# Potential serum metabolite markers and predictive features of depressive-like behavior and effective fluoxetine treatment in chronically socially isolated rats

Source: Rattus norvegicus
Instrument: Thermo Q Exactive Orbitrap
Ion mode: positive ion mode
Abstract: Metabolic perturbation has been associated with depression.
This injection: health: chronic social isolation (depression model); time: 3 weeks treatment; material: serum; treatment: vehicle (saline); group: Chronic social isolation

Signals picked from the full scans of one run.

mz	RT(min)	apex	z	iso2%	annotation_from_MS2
290.8465	10.64	4.3e7	1	29
206.8855	10.64	3.1e7	1	22
458.7689	10.64	1.2e7	1	44
542.7303	10.64	9.4e6	1	48
374.8076	10.64	8.7e6	1	33
626.6911	10.64	4.7e6	1	55
710.6521	10.64	2.9e6	1	69
794.6130	10.64	2.0e6	-	-
265.1111	10.80	1.8e7	1	4	Thiamine, C12H17N4OS [M]+
238.0987	10.80	8.5e6	1	31	Ketamine, C13H16ClNO [M+H]+
122.0711	10.80	7.6e6	1	-
144.0476	10.80	3.6e6	1	4
144.1017	10.80	2.1e6	1	-
229.1540	10.86	6.1e6	1	-	C11H21N2O3+
74.0963	10.86	1.8e6	1	-
247.1393	10.91	3.2e6	-	-	C9H19N4O4+
117.0656	10.91	2.5e6	-	-	C4H9N2O2+
162.1121	10.97	1.9e9	1	1	C7H16NO3+
83.0602	10.97	8.5e7	1	-
323.2166	10.97	1.9e7	-	-
163.1094	10.97	6.8e6	-	-
200.0679	10.97	3.0e6	1	6
102.0912	10.97	2.5e6	1	-
103.0388	10.97	2.4e6	-	-
189.1227	10.97	2.1e6	-	-
81.0446	11.02	7.6e6	1	1
157.0972	11.02	4.9e6	1	-
162.1233	11.02	2.0e6	-	-
105.0416	11.07	9.3e6	-	-
184.0940	11.07	6.4e6	-	-
362.9256	11.18	6.6e7	-	-
294.9382	11.18	4.5e7	1	1
305.9599	11.18	1.5e7	-	-
237.9727	11.18	7.8e6	-	-
373.9471	11.18	7.1e6	-	-
126.0218	11.18	6.7e6	-	-
148.0036	11.18	6.7e6	-	-
509.9219	11.18	6.0e6	-	-
441.9346	11.18	5.5e6	-	-
431.9162	11.18	4.0e6	1	-
